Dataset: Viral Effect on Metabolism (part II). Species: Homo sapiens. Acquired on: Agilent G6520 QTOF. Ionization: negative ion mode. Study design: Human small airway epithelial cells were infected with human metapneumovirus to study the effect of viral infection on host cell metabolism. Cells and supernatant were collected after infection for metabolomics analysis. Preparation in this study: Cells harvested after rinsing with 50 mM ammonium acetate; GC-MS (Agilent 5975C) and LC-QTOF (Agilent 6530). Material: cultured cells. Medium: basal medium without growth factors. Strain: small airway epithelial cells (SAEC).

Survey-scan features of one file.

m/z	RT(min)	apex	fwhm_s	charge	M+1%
310.901	31.67	9.6e2	48	-	-
112.985	31.67	8.8e2	12	-	-
176.930	31.68	7.7e2	14	-	-
274.054	31.70	1.5e3	30	-	-
234.922	31.70	9.6e2	77	-	-
194.983	31.70	8.8e2	7	-	-
446.275	31.70	7.7e2	28	-	-
407.280	31.73	1.1e3	14	-	-
263.101	31.77	8.4e2	5	-	-
250.036	31.77	8.3e2	12	-	-
269.041	31.77	8.3e2	17	-	-
261.056	31.78	1.3e3	22	-	-
271.014	31.78	1.1e3	33	-	-
204.915	31.78	9.2e2	11	-	-
297.028	31.78	8.0e2	56	-	-
194.937	31.80	1.5e3	88	-	-
447.267	31.80	8.3e2	8	-	-
341.027	31.83	1.3e3	128	-	-
194.985	31.83	8.2e2	10	-	-
275.105	31.85	1.7e3	142	-	-
215.036	31.85	1.5e3	148	-	-
248.051	31.85	1.3e3	52	-	-
194.056	31.85	9.4e2	28	-	-
325.184	31.87	1.3e3	57	-	-
432.263	31.87	1.1e3	76	-	-
196.998	31.87	8.3e2	29	-	-
195.037	31.87	8.3e2	11	-	-
461.293	31.88	8.4e2	18	-	-
192.070	31.90	1.0e3	41	-	-
369.103	31.92	8.2e2	10	-	-
968.993	31.92	8.0e2	14	-	-
894.943	31.93	1.1e3	93	-	-
263.103	31.93	9.4e2	11	-	-
327.015	31.95	1.7e3	31	-	-
434.290	31.95	8.4e2	15	-	-
339.196	31.95	8.1e2	15	-	-
205.159	31.95	7.5e2	48	-	-
318.150	31.97	1.0e3	14	-	-
274.055	31.98	1.7e3	10	-	-
344.987	31.98	1.1e3	32	-	-
448.270	31.98	8.2e2	7	-	-
318.147	32.02	8.6e2	56	-	-
255.024	32.03	1.2e3	10	-	-
194.058	32.03	7.7e2	20	-	-
210.929	32.05	1.6e3	17	-	-
211.064	32.07	1.3e3	35	-	-
380.973	32.08	1.6e3	10	-	-
156.949	32.08	1.2e3	62	-	-
183.007	32.08	1.1e3	116	-	-
347.010	32.08	8.1e2	29	-	-
325.184	32.12	1.3e3	47	1	26
291.101	32.12	1.1e3	35	-	-
307.012	32.13	1.2e3	25	-	-
339.199	32.13	8.1e2	19	-	-
261.127	32.15	8.2e2	6	-	-
407.276	32.18	1.1e3	38	1	33
312.986	32.18	1.0e3	18	-	-
261.057	32.20	1.4e3	82	-	-
194.986	32.22	1.1e3	31	-	-
233.925	32.22	1.0e3	59	-	-
530.963	32.22	9.5e2	85	-	-
205.161	32.22	7.8e2	12	-	-
356.994	32.23	9.2e2	96	-	-
191.017	32.23	7.8e2	5	-	-
315.252	32.23	7.6e2	46	-	-
444.972	32.25	1.3e3	44	-	-
269.244	32.25	9.7e2	17	-	-
250.032	32.25	8.3e2	7	-	-
430.973	32.27	1.5e3	85	-	-
255.027	32.27	1.2e3	15	-	-
248.051	32.27	1.1e3	9	-	-
234.045	32.27	1.1e3	11	-	-
365.107	32.28	9.2e2	10	-	-
138.020	32.28	8.4e2	79	-	-
391.236	32.28	7.9e2	5	-	-
210.925	32.30	1.6e3	13	-	-
351.093	32.30	1.4e3	53	-	-
211.064	32.30	1.2e3	77	-	-
984.995	32.30	9.0e2	34	-	-
116.072	32.30	8.9e2	89	-	-
204.912	32.33	9.3e2	69	-	-
461.286	32.33	7.8e2	25	-	-
248.049	32.38	1.2e3	43	-	-
112.985	32.38	9.7e2	126	-	-
116.998	32.40	1.0e3	45	-	-
261.126	32.42	8.2e2	19	-	-
448.261	32.43	9.1e2	78	-	-
234.925	32.47	8.9e2	16	-	-
345.089	32.47	8.7e2	97	-	-
366.052	32.47	7.8e2	64	-	-
325.181	32.48	9.9e2	11	-	-
271.012	32.50	1.1e3	12	-	-
234.048	32.50	1.1e3	36	-	-
347.012	32.50	7.9e2	31	-	-
365.262	32.52	1.4e3	51	-	-
414.252	32.52	9.1e2	74	-	-
352.855	32.52	8.1e2	44	-	-
307.014	32.53	1.0e3	14	-	-
365.109	32.53	9.3e2	32	-	-
419.238	32.53	7.9e2	19	-	-
